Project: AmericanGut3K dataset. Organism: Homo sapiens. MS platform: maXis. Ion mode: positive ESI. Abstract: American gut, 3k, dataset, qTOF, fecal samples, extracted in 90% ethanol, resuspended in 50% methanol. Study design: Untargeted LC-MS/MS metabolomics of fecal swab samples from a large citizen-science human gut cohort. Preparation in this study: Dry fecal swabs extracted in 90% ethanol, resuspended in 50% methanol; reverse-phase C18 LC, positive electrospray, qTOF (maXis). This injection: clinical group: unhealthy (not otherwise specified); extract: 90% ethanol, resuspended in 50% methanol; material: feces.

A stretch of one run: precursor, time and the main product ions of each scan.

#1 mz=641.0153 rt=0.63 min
mz,intensity
602.028,100
498.005,41
332.102,31
456.037,30
393.961,29
457.993,29
441.667,27
611.693,21
528.998,21
582.021,21
632.515,21
327.968,20
639.186,20
247.961,19
437.977,19
500.819,19
518.002,19
526.324,19
519.800,18
241.973,17
602.999,17
249.031,16
284.942,16
324.085,16
623.986,16
408.025,15
596.828,15
601.902,14

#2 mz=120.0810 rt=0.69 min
mz,intensity
120.081,100
103.055,12

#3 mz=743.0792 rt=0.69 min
mz,intensity
644.013,100
705.988,19
645.003,14
118.087,11
698.378,11
599.993,10
622.037,9
393.965,8
519.977,8
640.984,8
659.964,8
357.964,8
419.985,7
456.002,7
645.760,7
373.950,7
488.050,7
648.127,7
724.974,6
646.041,6
601.982,5
645.360,5

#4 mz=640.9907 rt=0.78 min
mz,intensity
641.000,100
602.019,71
530.266,32
540.115,22
265.944,21
526.360,21
498.008,20
537.793,19
263.946,18
352.951,18
596.889,18
562.705,17
373.952,16
371.964,15
518.025,15
594.946,15
533.924,14
585.903,14
599.750,14
386.047,13
442.748,13
563.115,13
558.046,13
312.924,12
588.718,12
344.876,12
571.886,12
243.941,11
624.014,11
634.058,11
231.982,10
437.983,10
489.936,10

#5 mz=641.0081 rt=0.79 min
mz,intensity
602.022,100
641.008,54
339.218,31
511.958,31
99.046,28
453.976,28
331.398,26
517.995,26
394.811,24
189.964,24
538.009,24
181.934,20
486.893,19
540.913,18
452.976,17
475.907,17
549.119,17
638.204,17
554.900,17
347.043,16
582.040,16
230.913,15
190.878,14
246.923,14
409.921,14
555.955,14
638.262,13
245.994,13
570.094,13

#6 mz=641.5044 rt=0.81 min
mz,intensity
602.019,100
501.994,42
641.510,33
247.931,27
415.980,26
293.972,24
603.022,24
425.740,23
455.994,23
510.795,23
125.994,22
266.990,21
583.009,21
589.069,21
269.973,20
350.856,20
455.970,20
318.004,19
522.804,19
417.036,18
621.967,18
530.731,17
548.989,17
324.944,16
479.993,16
517.973,16
618.398,16
290.923,15
520.808,15
582.011,15
597.121,15
577.945,15
600.827,15

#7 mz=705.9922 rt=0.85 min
mz,intensity
644.014,100
705.988,28
602.024,13
641.057,11
597.645,9
604.425,9
340.970,8
551.357,8
423.249,8
457.895,8
415.970,8
643.819,8
415.025,7
622.020,7
517.902,7
252.972,6
265.940,6
409.900,6
518.002,6
582.014,6
167.937,6
448.893,6
645.989,6
646.032,6
389.979,5
393.905,5
394.960,5
660.839,5
686.989,5
701.009,5
225.992,5
531.945,5
644.216,5
601.987,5
645.026,5
685.982,5

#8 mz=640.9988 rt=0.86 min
mz,intensity
641.008,100
602.021,47
605.479,16
435.973,14
559.279,14
538.370,13
540.021,13
211.089,13
360.870,13
461.022,12
619.978,12
329.985,11
522.995,11
223.935,11
270.922,11
611.105,11
223.019,10
373.960,10
637.972,10
271.932,10
432.781,10
485.084,9
377.951,9
456.855,9
581.448,9
99.992,8
396.878,8
572.967,8

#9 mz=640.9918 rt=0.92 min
mz,intensity
602.029,100
640.998,66
622.022,28
350.328,25
246.011,24
603.734,20
533.983,19
603.018,19
393.967,17
235.045,16
409.731,16
443.729,16
397.962,15
455.977,15
492.154,15
499.985,15
333.920,14
445.878,14
580.539,14
619.953,14
301.857,13
431.880,13
562.953,13
578.955,13
248.913,13
367.865,13
402.765,13
619.464,13
353.965,12
617.971,12
639.242,12

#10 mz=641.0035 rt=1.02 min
mz,intensity
641.012,100
601.994,51
290.931,43
602.032,42
331.950,37
527.912,37
536.917,36
603.041,36
625.002,31
116.979,30
563.878,30
322.867,27
524.066,27
245.930,25
429.148,22
250.931,21
473.154,21
582.023,21
531.946,20
583.001,20
586.787,20
617.640,19
559.052,18

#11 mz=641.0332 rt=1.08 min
mz,intensity
602.025,100
460.320,55
538.007,52
597.977,40
184.971,38
482.019,30
291.951,29
511.451,29
547.864,29
559.960,25
444.855,24
622.026,24
359.767,23
599.962,22
623.019,22
371.900,21
603.013,21
553.441,20
420.796,19
477.990,19
570.076,19
583.023,19
306.842,18

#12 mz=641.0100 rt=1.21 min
mz,intensity
641.003,100
602.023,85
455.978,36
637.970,26
409.053,23
449.750,22
464.895,22
639.112,22
319.005,21
498.000,21
475.989,20
296.843,19
408.995,19
500.013,19
487.749,18
538.428,18
581.949,17
439.965,17
542.002,17
583.031,17
622.015,17
374.952,16
638.981,15
581.918,14
599.961,14
603.011,14
393.030,13

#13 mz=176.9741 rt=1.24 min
mz,intensity
128.953,100
84.959,73
116.978,65
153.003,52
106.985,42
132.957,38
146.956,37

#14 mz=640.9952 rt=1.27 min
mz,intensity
602.031,100
322.205,45
572.778,43
581.997,39
482.996,34
416.809,32
203.955,31
229.925,31
420.967,31
475.995,31
519.706,31
522.068,31
576.941,31
618.544,31
453.848,30
249.934,27
562.005,27
228.910,26
289.943,26
518.014,26
299.157,25
373.957,23
576.899,23
617.953,23
273.078,22
539.996,22
542.965,22
453.996,21
542.933,21

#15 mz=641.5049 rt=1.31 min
mz,intensity
602.027,100
175.038,31
599.951,26
404.383,22
452.968,19
641.508,18
321.971,15
288.940,15
542.005,14
394.961,13
331.932,12
351.968,12
622.017,12
185.944,12
601.962,11
285.953,11
374.226,11
617.952,11
429.941,10
518.799,10
517.889,10
562.007,10

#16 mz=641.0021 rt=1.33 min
mz,intensity
602.025,100
538.007,48
456.883,44
206.971,41
87.994,39
204.974,38
228.930,38
501.978,38
531.345,38
243.925,34
182.968,31
595.970,31
603.021,27
285.038,26
455.993,25
516.690,25
267.940,24
278.935,24
392.843,24
505.860,24
555.865,24
561.704,24
585.750,24
601.154,24
622.138,24
314.955,22
353.953,21
408.849,21
577.913,21
296.921,19

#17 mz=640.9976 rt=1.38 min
mz,intensity
602.039,100
602.010,97
501.892,91
519.948,82
181.949,76
424.954,74
457.949,71
290.015,68
393.983,68
404.969,65
622.005,65
204.971,62
351.953,62
597.452,59
342.017,56
416.151,56
541.004,56
603.046,56
617.975,56
371.972,53
517.976,53
540.002,53
581.057,53
278.872,50
597.958,47

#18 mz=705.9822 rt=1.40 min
mz,intensity
644.009,100
705.980,51
647.019,15
602.019,14
562.008,12
246.926,11
612.999,11
340.190,9
245.935,9
685.964,8
686.978,8
516.389,8
646.025,8
701.776,8
567.757,7
481.386,7
621.492,7
285.943,7
645.012,7
84.912,7
623.027,7
647.458,7
658.485,6
637.940,6
578.999,6
631.750,5

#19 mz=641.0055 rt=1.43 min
mz,intensity
641.002,100
602.015,36
518.009,29
287.950,19
570.897,19
406.889,18
191.989,17
306.998,17
225.926,16
603.013,16
622.024,16
622.055,16
359.930,15
447.145,15
476.412,15
370.995,15
254.957,14
485.512,14
451.929,13
557.984,13
597.085,13
292.892,13
263.945,12
470.660,12
438.900,11
544.999,11
356.392,10
552.673,10
434.861,10

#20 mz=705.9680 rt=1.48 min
mz,intensity
644.014,100
518.002,16
602.033,14
87.093,10
417.166,10
643.940,10
331.958,9
86.098,8
562.020,8
88.111,8
644.997,8
264.021,7
209.964,7
548.860,7
685.969,7
610.327,7
667.326,7
484.852,6
583.852,6
642.909,6
82.942,6
413.972,6
513.877,6
240.105,6
292.902,6
678.003,6
436.961,5
499.985,5
623.043,5
637.615,5
125.991,5
613.963,5
269.937,4
339.863,4
515.753,4
703.973,4

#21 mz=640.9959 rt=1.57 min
mz,intensity
641.005,100
602.025,59
401.406,28
581.985,28
619.734,24
517.997,23
81.069,20
603.901,19
400.923,19
623.031,18
355.195,17
212.989,16
437.999,16
477.985,15
524.836,15
603.019,14
544.723,14
287.949,13
614.896,13
637.977,13

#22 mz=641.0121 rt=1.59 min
mz,intensity
602.019,100
637.968,47
386.840,45
518.007,44
414.239,40
582.027,39
331.957,38
437.974,36
591.426,36
233.007,32
327.964,32
286.939,31
212.914,29
352.990,29
258.941,27
520.008,27
213.977,26
513.753,25
562.007,25
501.658,23
597.822,23
638.938,23

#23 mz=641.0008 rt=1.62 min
mz,intensity
641.001,100
602.031,66
562.019,21
329.970,15
398.928,15
515.093,15
373.927,14
547.285,13
373.716,12
209.025,11
371.839,11
528.987,11
582.024,11
149.957,11
601.770,11
283.931,10
462.282,10
412.818,10
509.124,10
595.951,10
290.937,9
451.769,9
204.976,9
287.990,9
437.907,9
635.119,9
527.208,8
376.942,8
601.962,8
622.016,8

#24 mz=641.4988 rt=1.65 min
mz,intensity
505.990,100
602.029,93
415.972,90
582.014,76
605.115,74
248.941,71
309.953,64
617.969,64
440.970,62
603.036,62
400.965,59
352.934,57
443.988,55
606.092,52
180.983,48
512.194,43
351.968,38

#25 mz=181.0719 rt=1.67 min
mz,intensity
181.073,100
159.970,33
157.974,23
121.067,12
131.975,12
95.969,8
97.968,8
124.048,7
129.977,7
138.957,7
125.021,6
113.965,5
172.123,5
141.956,5
177.980,5

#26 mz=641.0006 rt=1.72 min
mz,intensity
602.023,100
640.996,64
331.963,43
366.769,42
145.022,35
451.013,31
624.286,31
541.994,30
329.943,28
332.980,28
254.926,27
439.802,26
471.678,26
481.195,24
192.950,23
242.836,22
561.989,22
470.824,21
332.942,20
621.992,20
375.961,19
505.114,18
455.969,16
592.573,16

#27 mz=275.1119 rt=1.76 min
mz,intensity
275.111,100
266.903,9
110.979,8
95.047,8
171.137,8
252.002,7
252.996,7
259.118,7
234.950,7
173.100,7
237.044,6
84.958,6
206.031,6
254.964,6

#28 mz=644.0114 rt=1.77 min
mz,intensity
644.009,100
641.007,14
602.024,10
641.501,8
414.961,3
431.124,2
531.652,2
602.852,2
499.117,2
612.886,2
622.018,2
312.947,2
512.830,2
588.136,2
318.023,2
446.936,2
616.181,2
548.745,2
602.101,2
125.992,1
333.777,1
583.787,1
584.009,1
518.992,1
606.136,1
613.008,1
468.824,1
567.309,1
641.439,1
268.994,1
423.912,1
519.731,1
632.986,1

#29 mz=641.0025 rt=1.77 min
mz,intensity
641.007,100
602.015,53
562.040,30
637.981,23
311.952,21
509.031,21
248.915,20
612.850,20
211.181,18
440.482,18
249.085,18
356.951,17
417.964,17
268.986,16
271.970,16
461.983,16
294.940,15
423.795,15
269.941,14
309.949,14
442.031,14
598.001,14
606.382,14
630.007,14
535.339,14
555.735,14
374.823,13
476.986,12
458.409,11
575.895,11
410.905,11
540.810,11

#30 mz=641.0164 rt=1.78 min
mz,intensity
602.021,100
406.922,27
451.025,26
444.975,24
455.209,23
522.012,23
457.978,22
328.999,21
595.373,21
373.950,19
290.926,18
580.766,18
206.974,18
434.832,16
475.983,16
229.932,15
327.952,15
596.758,15
489.211,14
597.963,14
235.116,13
284.854,13
312.934,13
352.005,13
601.951,13

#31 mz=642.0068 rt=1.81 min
mz,intensity
602.024,100
300.807,58
610.995,45
351.967,42
457.812,39
622.019,39
453.986,37
265.950,36
540.017,35
477.887,33
222.924,31
519.996,31
531.345,31
247.931,30
343.784,30
435.986,29
517.750,29
550.724,29
562.012,29
254.929,27
380.276,26
441.004,26
501.738,26
395.854,25
581.970,25
125.990,20
286.944,20
519.015,20
563.033,20
582.020,20
636.145,20
591.799,19

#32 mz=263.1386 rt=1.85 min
mz,intensity
261.133,100
147.067,9
258.125,8
234.938,6
222.991,5
218.933,5
235.057,5
237.908,5
240.876,5

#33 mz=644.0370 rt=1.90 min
mz,intensity
641.010,100
320.733,43
590.846,40
580.451,39
452.067,36
340.200,32
454.284,32
449.971,28
185.080,27
623.956,24
439.980,23
238.191,23
337.204,23
455.985,23
542.015,23
538.017,22
562.003,21
514.972,20
522.000,20
323.803,19
502.998,19
534.735,19
577.713,19
617.013,19
448.912,18
494.307,18
206.971,17
597.009,17
605.120,17
212.914,16
607.850,16
266.922,15
384.086,15
417.978,15

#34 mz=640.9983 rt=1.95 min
mz,intensity
602.026,100
641.001,87
134.954,26
618.187,26
417.916,26
622.035,25
603.024,23
477.806,22
288.932,19
290.926,19
548.045,19
620.973,19
637.629,19
232.924,19
244.932,18
280.962,18
602.401,18
477.990,17
582.018,17
369.971,16
445.162,16
499.004,16
416.961,16
292.988,15
538.010,15
538.731,15
357.155,14
381.240,13
414.868,13
541.998,13
604.116,13
617.045,13
637.971,13
458.821,12
581.206,12

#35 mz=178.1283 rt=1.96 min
mz,intensity
178.125,100
119.049,11
85.979,8
132.997,7
118.997,7
129.054,6
114.973,6
119.031,6
150.011,6
155.044,5

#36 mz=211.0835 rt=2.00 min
mz,intensity
211.084,100
154.063,18
85.042,15
198.095,9
193.159,9
125.054,9
196.059,9
128.041,8
167.011,8
126.069,7
161.025,7
184.086,7
117.073,5
193.113,5

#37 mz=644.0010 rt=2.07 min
mz,intensity
644.009,100
641.001,21
539.990,8
602.021,5
378.729,5
603.006,5
270.212,4
316.299,4
281.176,3
308.994,3
603.140,3
640.007,3
247.928,3
327.044,3
476.003,3
496.583,3
630.983,3
250.899,2
562.042,2
269.942,2
358.342,2
254.930,2
498.979,2
244.915,2
371.963,2
413.979,2
518.001,2
594.382,2
641.488,2
477.048,2
634.001,2
357.928,2
634.493,2
352.940,2
435.858,2
523.958,2

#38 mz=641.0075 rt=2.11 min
mz,intensity
641.012,100
291.937,32
602.021,25
248.987,23
332.942,23
549.015,21
182.974,20
212.925,18
247.936,18
439.932,18
246.929,17
633.665,17
350.944,16
358.069,16
630.601,16
286.943,15
495.950,15
524.804,15
563.988,15
373.029,13
577.840,13
639.065,13
268.925,13
343.049,12
401.144,12
516.104,12
297.050,11
437.033,11
602.986,11
621.972,11
552.879,11
582.019,11
288.934,10
600.960,10

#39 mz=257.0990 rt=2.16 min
mz,intensity
257.098,100
89.061,16
229.168,12
190.031,11
241.164,11
239.143,10
234.944,8
191.038,8
250.944,8
200.911,7
183.065,6
99.986,6
140.078,6
193.136,6
179.025,5

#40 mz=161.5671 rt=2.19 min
mz,intensity
139.051,100
126.047,29
92.992,23
115.963,22
145.018,21
148.057,21
116.997,18
135.050,16
100.990,16
119.958,15
